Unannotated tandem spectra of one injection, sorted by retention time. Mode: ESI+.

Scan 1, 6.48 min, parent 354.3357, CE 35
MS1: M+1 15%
Product m/z = 310.296, 312.970, 326.398, 336.173
I = 2, 5, 100, 4

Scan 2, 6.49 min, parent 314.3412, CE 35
Product m/z = 272.989, 286.335, 296.351
I = 6, 54, 100

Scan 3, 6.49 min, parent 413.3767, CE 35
Product m/z = 159.187, 173.178, 177.043, 187.137, 241.136, 255.190, 269.236, 273.150, 277.088, 283.227, 297.363, 301.215, 315.389, 366.969, 371.739, 372.869, 385.162, 395.406
I = 3, 3, 2, 2, 3, 6, 5, 6, 2, 4, 4, 6, 4, 3, 6, 2, 2, 100

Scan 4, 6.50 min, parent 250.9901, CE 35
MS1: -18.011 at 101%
Product m/z = 99.090, 117.005, 135.867, 136.959, 170.927, 180.112, 181.042, 192.995, 205.043, 209.008, 210.034, 218.041, 221.162, 223.167, 226.875, 227.900, 231.230, 232.183, 232.980, 233.905, 235.002, 235.980
I = 3, 3, 13, 3, 2, 7, 4, 3, 3, 33, 47, 5, 4, 18, 6, 15, 2, 10, 100, 3, 13, 7

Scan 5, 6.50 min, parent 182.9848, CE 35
Product m/z = 141.854, 159.835, 164.975
I = 100, 2, 6

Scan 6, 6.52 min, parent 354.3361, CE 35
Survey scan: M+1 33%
Product m/z = 197.204, 201.929, 213.044, 267.133, 268.084, 273.149, 285.064, 292.313, 308.209, 309.307, 310.228, 311.316, 312.775, 318.828, 322.287, 324.248, 330.034, 331.002, 336.165, 337.176, 338.168, 338.938
I = 5, 11, 7, 25, 5, 6, 12, 10, 30, 12, 44, 11, 47, 23, 8, 14, 5, 9, 100, 12, 6, 10

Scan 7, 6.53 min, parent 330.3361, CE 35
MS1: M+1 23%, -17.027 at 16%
Product m/z = 102.089, 106.063, 286.321, 288.804, 312.375, 313.289
I = 3, 3, 6, 3, 100, 3

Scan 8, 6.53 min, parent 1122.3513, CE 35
Product m/z = 432.184, 454.973, 654.465, 666.172, 667.179, 678.214, 758.025, 759.328, 766.234, 767.124, 770.027, 778.128, 779.094, 790.109, 878.179, 879.182, 889.961, 891.228, 970.201, 990.144, 991.060
I = 3, 3, 4, 4, 3, 8, 3, 2, 6, 3, 2, 14, 3, 7, 29, 15, 44, 7, 3, 100, 24

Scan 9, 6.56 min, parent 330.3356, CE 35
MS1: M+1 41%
Product m/z = 101.976, 106.083, 268.281, 284.117, 289.035, 312.345
I = 3, 5, 6, 2, 5, 100

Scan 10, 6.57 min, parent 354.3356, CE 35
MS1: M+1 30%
Product m/z = 102.031, 114.019, 171.218, 200.183, 225.274, 252.253, 266.978, 308.152, 309.221, 309.978, 310.810, 313.157, 319.106, 321.122, 322.354, 324.939, 330.119, 331.180, 336.361, 337.397, 339.056, 344.955
I = 18, 8, 11, 8, 7, 6, 43, 90, 27, 24, 45, 61, 16, 9, 15, 19, 8, 18, 100, 12, 50, 17

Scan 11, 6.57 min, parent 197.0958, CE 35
Product m/z = 104.967, 119.068, 155.980, 179.112
I = 100, 33, 2, 5

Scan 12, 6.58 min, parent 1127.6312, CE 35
Product m/z = 1109.385, 1113.477
I = 100, 61

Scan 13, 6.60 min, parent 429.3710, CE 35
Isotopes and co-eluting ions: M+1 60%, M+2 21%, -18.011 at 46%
Product m/z = 145.105, 149.051, 160.995, 177.138, 225.262, 235.236, 247.218, 261.252, 271.214, 289.106, 313.372, 327.284, 331.229, 341.031, 359.039, 377.190, 383.341, 388.049, 388.956, 393.283, 405.656, 411.220
I = 4, 6, 5, 8, 4, 8, 6, 7, 11, 10, 4, 4, 7, 15, 5, 4, 15, 8, 5, 24, 4, 100

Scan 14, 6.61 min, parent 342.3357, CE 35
Product m/z = 296.284, 300.984, 313.852, 324.397, 325.706, 326.966, 336.934
I = 20, 4, 19, 100, 2, 4, 2

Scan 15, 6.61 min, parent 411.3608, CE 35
Product m/z = 149.113, 156.960, 161.049, 163.043, 175.189, 184.990, 199.172, 211.069, 213.207, 215.219, 217.096, 239.190, 251.118, 299.179, 310.260, 367.401, 369.428, 370.148, 375.367, 393.345, 395.018, 396.070
I = 6, 11, 6, 6, 11, 9, 9, 6, 5, 9, 9, 13, 10, 6, 10, 10, 5, 15, 6, 100, 5, 9

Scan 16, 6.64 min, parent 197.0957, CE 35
Product m/z = 104.945, 118.968, 156.009, 179.042
I = 100, 35, 2, 5

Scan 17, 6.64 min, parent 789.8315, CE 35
Product m/z = 242.237, 355.081, 644.495, 748.015, 752.910, 771.020, 772.661, 789.830
I = 19, 60, 14, 70, 46, 98, 100, 20

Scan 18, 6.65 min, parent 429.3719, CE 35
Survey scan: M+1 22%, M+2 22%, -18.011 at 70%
Product m/z = 135.114, 158.956, 193.137, 203.043, 220.982, 231.115, 233.258, 247.146, 257.174, 271.309, 289.204, 299.126, 341.253, 369.408, 383.059, 383.670, 387.833, 393.396, 400.961, 408.998, 411.388, 414.128
I = 5, 11, 7, 6, 5, 5, 4, 7, 7, 4, 14, 6, 11, 5, 7, 5, 8, 20, 5, 5, 100, 5

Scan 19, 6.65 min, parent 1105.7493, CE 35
Product m/z = 998.323, 1015.957
I = 100, 34

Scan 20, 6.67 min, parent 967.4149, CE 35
Product m/z = 870.674, 922.240, 929.030, 930.436, 931.798
I = 41, 100, 91, 33, 37

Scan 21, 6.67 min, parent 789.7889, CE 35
Product m/z = 520.945, 552.693, 585.906, 690.010, 691.817, 743.920, 754.624, 755.957, 762.777, 771.921, 772.654
I = 39, 31, 29, 14, 68, 69, 17, 13, 22, 68, 100

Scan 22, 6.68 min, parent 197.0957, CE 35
Product m/z = 104.923, 119.046, 179.052
I = 100, 36, 5

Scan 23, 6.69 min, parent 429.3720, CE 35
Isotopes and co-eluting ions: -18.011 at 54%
Product m/z = 163.138, 165.093, 175.100, 191.138, 213.156, 221.039, 229.142, 233.242, 235.197, 267.156, 289.192, 299.205, 301.377, 317.336, 331.315, 341.111, 358.840, 383.341, 411.412, 412.450, 414.136, 415.186
I = 5, 4, 5, 7, 4, 6, 5, 5, 4, 6, 12, 6, 10, 4, 4, 21, 5, 6, 100, 4, 7, 5

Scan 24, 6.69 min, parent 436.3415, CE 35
Product m/z = 149.027, 191.012, 259.791, 316.022, 336.864, 353.258, 363.240, 364.221, 389.773, 390.409, 391.086, 395.657, 399.806, 408.458, 417.919, 419.365, 420.945
I = 9, 5, 3, 2, 2, 2, 3, 3, 3, 5, 100, 9, 3, 3, 20, 2, 2

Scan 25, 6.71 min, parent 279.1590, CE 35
Product m/z = 148.992, 167.012, 204.879, 233.089, 237.104, 237.931, 243.143, 251.308, 261.045, 264.216
I = 19, 7, 100, 4, 6, 13, 3, 2, 15, 2

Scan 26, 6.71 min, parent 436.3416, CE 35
Product m/z = 149.024, 182.097, 227.122, 265.982, 279.000, 297.967, 318.363, 360.099, 362.736, 375.012, 390.460, 391.198, 393.106, 394.925, 400.060, 417.761, 418.505, 419.361
I = 8, 3, 2, 2, 4, 3, 3, 3, 3, 5, 35, 100, 3, 18, 2, 13, 12, 4

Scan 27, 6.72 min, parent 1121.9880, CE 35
Product m/z = 421.225, 746.305, 758.279, 766.220, 778.293, 786.104, 790.452, 791.565, 858.309, 878.078, 879.272, 890.174, 990.153, 991.250, 1008.478
I = 2, 2, 3, 5, 7, 3, 3, 2, 2, 17, 8, 27, 100, 8, 2

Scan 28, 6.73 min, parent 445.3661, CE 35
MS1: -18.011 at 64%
Product m/z = 159.024, 295.185, 305.100, 309.362, 317.698, 329.376, 341.223, 371.389, 384.320, 397.242, 399.248, 400.087, 401.777, 403.815, 409.351, 415.338, 416.957, 418.433, 421.662, 427.500, 428.250, 429.101
I = 6, 5, 5, 8, 5, 8, 8, 6, 5, 7, 8, 11, 4, 13, 33, 6, 8, 6, 5, 100, 5, 13

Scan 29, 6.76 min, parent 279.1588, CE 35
Product m/z = 148.988, 166.911, 201.174, 204.864, 233.168, 235.129, 237.298, 237.942, 251.102, 260.953
I = 28, 6, 3, 100, 2, 3, 7, 13, 2, 21

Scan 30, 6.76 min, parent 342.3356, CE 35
Product m/z = 296.217, 300.932, 312.778, 314.348, 324.359
I = 5, 3, 2, 100, 74

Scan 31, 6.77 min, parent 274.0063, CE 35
Product m/z = 161.815, 173.098, 175.127, 186.977, 189.112, 191.009, 213.093, 217.059, 227.087, 230.127, 230.957, 232.895, 238.128, 245.157, 246.124, 249.726, 251.019, 253.014, 255.178, 256.002, 258.082, 265.163
I = 6, 7, 7, 7, 6, 15, 5, 12, 9, 6, 8, 100, 6, 30, 10, 5, 20, 7, 33, 44, 7, 6

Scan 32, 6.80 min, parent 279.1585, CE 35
Product m/z = 149.009, 166.886, 195.091, 201.139, 204.842, 222.835, 232.852, 235.097, 237.117, 237.953, 243.077, 251.206, 261.111, 264.079, 269.824
I = 32, 16, 3, 4, 100, 3, 3, 3, 5, 15, 3, 4, 26, 4, 2

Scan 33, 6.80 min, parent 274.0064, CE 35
Product m/z = 147.098, 158.987, 163.209, 170.966, 172.159, 176.193, 189.071, 201.108, 203.251, 217.208, 218.202, 230.162, 231.291, 232.117, 232.971, 243.160, 245.231, 246.020, 255.239, 256.031, 257.986, 264.917
I = 11, 8, 10, 12, 11, 11, 14, 11, 30, 15, 12, 10, 19, 26, 91, 8, 22, 15, 64, 100, 11, 16

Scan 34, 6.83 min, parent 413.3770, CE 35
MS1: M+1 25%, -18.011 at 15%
Product m/z = 123.051, 145.115, 146.990, 158.988, 173.047, 191.108, 241.253, 255.320, 259.210, 272.703, 283.319, 297.271, 301.250, 339.410, 353.433, 355.402, 367.083, 371.725, 377.133, 385.413, 395.398, 396.084
I = 2, 6, 2, 5, 3, 3, 3, 8, 4, 5, 3, 3, 5, 4, 6, 3, 6, 5, 3, 4, 100, 3

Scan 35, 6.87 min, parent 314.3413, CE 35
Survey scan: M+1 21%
Product m/z = 268.098, 272.948, 286.355, 287.079, 296.336
I = 3, 4, 57, 2, 100

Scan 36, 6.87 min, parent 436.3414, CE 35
Product m/z = 149.022, 222.123, 271.089, 318.385, 332.150, 343.225, 351.685, 390.923, 393.753, 395.041, 399.355, 413.024, 417.833, 419.351, 426.891
I = 5, 3, 2, 3, 3, 2, 3, 100, 3, 3, 3, 2, 13, 2, 3

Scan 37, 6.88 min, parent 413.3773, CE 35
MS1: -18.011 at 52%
Product m/z = 163.021, 177.073, 179.105, 187.025, 189.010, 201.188, 213.209, 227.074, 255.267, 271.233, 297.323, 301.144, 315.378, 351.431, 353.346, 367.170, 369.323, 372.136, 390.173, 395.404, 396.198, 397.946
I = 3, 6, 2, 2, 3, 3, 2, 4, 13, 3, 6, 6, 5, 3, 4, 5, 3, 4, 2, 100, 4, 2

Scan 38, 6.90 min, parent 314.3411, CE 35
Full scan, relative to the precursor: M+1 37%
Product m/z = 268.210, 272.896, 286.314, 296.343
I = 5, 4, 55, 100

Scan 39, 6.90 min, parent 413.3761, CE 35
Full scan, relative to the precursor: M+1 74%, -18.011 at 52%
Product m/z = 145.121, 149.178, 159.110, 189.136, 191.219, 205.232, 215.211, 241.147, 255.158, 283.307, 287.190, 297.154, 301.121, 311.352, 325.360, 339.129, 366.918, 371.945, 377.309, 385.251, 395.478, 397.818
I = 3, 2, 3, 3, 3, 3, 4, 3, 7, 2, 2, 7, 6, 3, 2, 5, 3, 5, 3, 2, 100, 3

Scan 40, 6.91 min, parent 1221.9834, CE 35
Product m/z = 441.980, 553.891, 646.247, 666.166, 742.189, 746.220, 756.176, 766.148, 778.013, 779.252, 858.167, 867.291, 878.133, 879.141, 890.332, 958.342, 978.082, 979.505, 990.231, 1069.994, 1090.154, 1091.067
I = 4, 5, 5, 11, 4, 4, 4, 10, 5, 6, 3, 2, 15, 3, 16, 4, 40, 2, 59, 5, 100, 11

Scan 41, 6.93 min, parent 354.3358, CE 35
Product m/z = 313.074, 326.407, 335.991, 337.081
I = 3, 100, 3, 3

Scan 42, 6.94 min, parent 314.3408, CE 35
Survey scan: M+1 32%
Product m/z = 272.903, 286.281, 296.360
I = 4, 58, 100

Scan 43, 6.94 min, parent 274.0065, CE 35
Product m/z = 121.152, 159.120, 164.121, 172.172, 185.149, 187.133, 189.195, 199.200, 214.167, 215.170, 216.214, 228.951, 230.204, 231.197, 232.028, 233.002, 245.142, 251.122, 255.265, 256.142, 257.078, 264.254
I = 6, 11, 9, 15, 15, 7, 15, 15, 9, 9, 7, 9, 13, 16, 6, 76, 20, 11, 100, 96, 7, 10

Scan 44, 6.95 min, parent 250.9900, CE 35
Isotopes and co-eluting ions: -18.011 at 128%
Product m/z = 120.115, 136.042, 149.135, 150.855, 173.186, 175.070, 180.103, 181.007, 190.986, 194.964, 204.961, 208.968, 209.977, 222.093, 223.085, 226.843, 227.908, 233.059, 233.968, 235.011, 236.061, 237.019
I = 3, 5, 3, 4, 3, 12, 6, 4, 8, 6, 5, 37, 40, 4, 14, 8, 5, 100, 4, 10, 7, 3

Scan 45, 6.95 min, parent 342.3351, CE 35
Product m/z = 296.113, 300.976, 314.352, 324.369, 325.235, 327.086
I = 15, 6, 100, 79, 5, 2

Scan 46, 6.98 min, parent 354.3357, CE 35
Product m/z = 267.132, 326.402, 336.161
I = 2, 100, 4

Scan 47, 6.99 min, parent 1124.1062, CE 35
Product m/z = 759.691, 768.312, 778.164, 779.316, 871.293, 879.008, 880.071, 892.096, 991.346, 992.404, 1084.435
I = 17, 17, 24, 27, 24, 15, 24, 49, 79, 100, 8

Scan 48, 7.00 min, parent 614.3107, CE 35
Product m/z = 221.920, 223.200, 283.273, 293.355, 309.359, 316.023, 371.255, 402.088, 509.258, 535.156, 543.157, 567.671, 568.703, 571.450, 576.795, 577.599, 586.007, 595.046, 596.033, 596.947, 598.995, 606.355
I = 11, 66, 15, 26, 23, 12, 21, 15, 54, 11, 66, 52, 34, 20, 58, 39, 24, 16, 100, 53, 30, 40

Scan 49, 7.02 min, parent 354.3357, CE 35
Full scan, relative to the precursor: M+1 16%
Product m/z = 267.112, 312.912, 326.395, 336.288
I = 2, 3, 100, 4

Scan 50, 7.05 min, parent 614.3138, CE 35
Product m/z = 307.807, 348.159, 358.315, 397.300, 459.405, 464.107, 485.496, 508.031, 509.435, 524.914, 554.236, 555.955, 561.061, 568.458, 573.024, 585.090, 586.448, 593.958, 595.907, 596.768, 598.926, 599.713
I = 13, 29, 19, 17, 24, 38, 50, 25, 38, 24, 24, 81, 25, 100, 32, 69, 12, 55, 99, 72, 90, 26

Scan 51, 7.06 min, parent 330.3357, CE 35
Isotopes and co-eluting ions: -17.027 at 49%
Product m/z = 102.089, 106.075, 187.219, 188.169, 217.892, 251.752, 254.034, 256.118, 268.289, 278.000, 283.964, 285.228, 287.312, 288.949, 292.867, 298.100, 301.999, 306.834, 310.309, 311.766, 314.978, 315.864
I = 53, 78, 6, 11, 6, 8, 16, 9, 59, 6, 9, 8, 5, 100, 7, 4, 7, 8, 7, 78, 12, 7

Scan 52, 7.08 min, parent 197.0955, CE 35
Product m/z = 104.929, 119.022, 178.965
I = 100, 35, 5

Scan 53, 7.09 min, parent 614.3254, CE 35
Product m/z = 224.762, 287.056, 289.207, 305.249, 408.679, 467.287, 479.209, 481.337, 483.417, 539.300, 555.290, 568.319, 569.091, 578.762, 584.546, 587.604, 590.344, 594.914, 595.846, 596.820, 597.605, 598.293
I = 11, 11, 21, 14, 17, 16, 31, 29, 17, 40, 13, 35, 28, 28, 31, 29, 27, 26, 49, 100, 33, 17

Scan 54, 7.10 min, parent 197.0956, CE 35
Product m/z = 104.949, 118.933, 178.953
I = 100, 33, 4

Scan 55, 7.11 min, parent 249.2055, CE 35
Product m/z = 101.133, 115.022, 117.127, 132.927, 159.035, 173.130, 175.132, 188.881, 191.030, 193.051, 203.113, 205.223, 207.101, 207.990, 208.906, 221.053, 225.917, 226.893, 231.115, 232.140, 232.908, 234.189
I = 9, 42, 12, 6, 7, 100, 15, 6, 4, 17, 29, 10, 7, 26, 13, 15, 7, 6, 89, 5, 9, 8

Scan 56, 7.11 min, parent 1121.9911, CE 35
Product m/z = 542.234, 561.469, 666.155, 666.904, 746.216, 766.132, 778.238, 779.180, 790.081, 878.158, 879.133, 889.585, 890.239, 891.078, 990.200, 991.547
I = 3, 2, 3, 2, 4, 5, 22, 4, 4, 19, 5, 2, 20, 4, 100, 5

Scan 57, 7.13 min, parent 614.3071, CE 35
Product m/z = 265.132, 265.993, 272.339, 281.971, 300.831, 312.697, 334.138, 359.154, 462.279, 567.666, 568.456, 569.539, 572.255, 573.004, 576.032, 579.110, 584.915, 590.791, 595.616, 597.403, 599.312, 601.800
I = 52, 70, 44, 24, 18, 22, 16, 19, 22, 53, 19, 28, 32, 29, 31, 43, 25, 33, 100, 86, 44, 81

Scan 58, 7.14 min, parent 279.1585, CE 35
Product m/z = 148.977, 166.968, 204.920, 232.983, 235.122, 237.913, 243.115, 250.982, 251.998, 261.104, 264.062
I = 23, 9, 100, 3, 3, 18, 5, 2, 3, 18, 2

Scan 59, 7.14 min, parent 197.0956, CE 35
Product m/z = 104.942, 119.019, 179.135
I = 100, 35, 5

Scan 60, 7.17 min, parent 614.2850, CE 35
Product m/z = 267.164, 322.198, 379.287, 415.263, 458.976, 463.348, 481.918, 509.366, 517.311, 539.632, 551.887, 552.724, 554.655, 557.022, 568.217, 572.782, 580.708, 584.983, 585.681, 590.645, 595.830, 596.645
I = 16, 31, 19, 14, 18, 43, 18, 12, 13, 18, 19, 27, 42, 17, 43, 46, 22, 15, 21, 37, 100, 75

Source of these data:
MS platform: LTQ-FT (Thermo Fisher Scientific)
This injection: blank injection
Project: LC-MS analysis of parsley
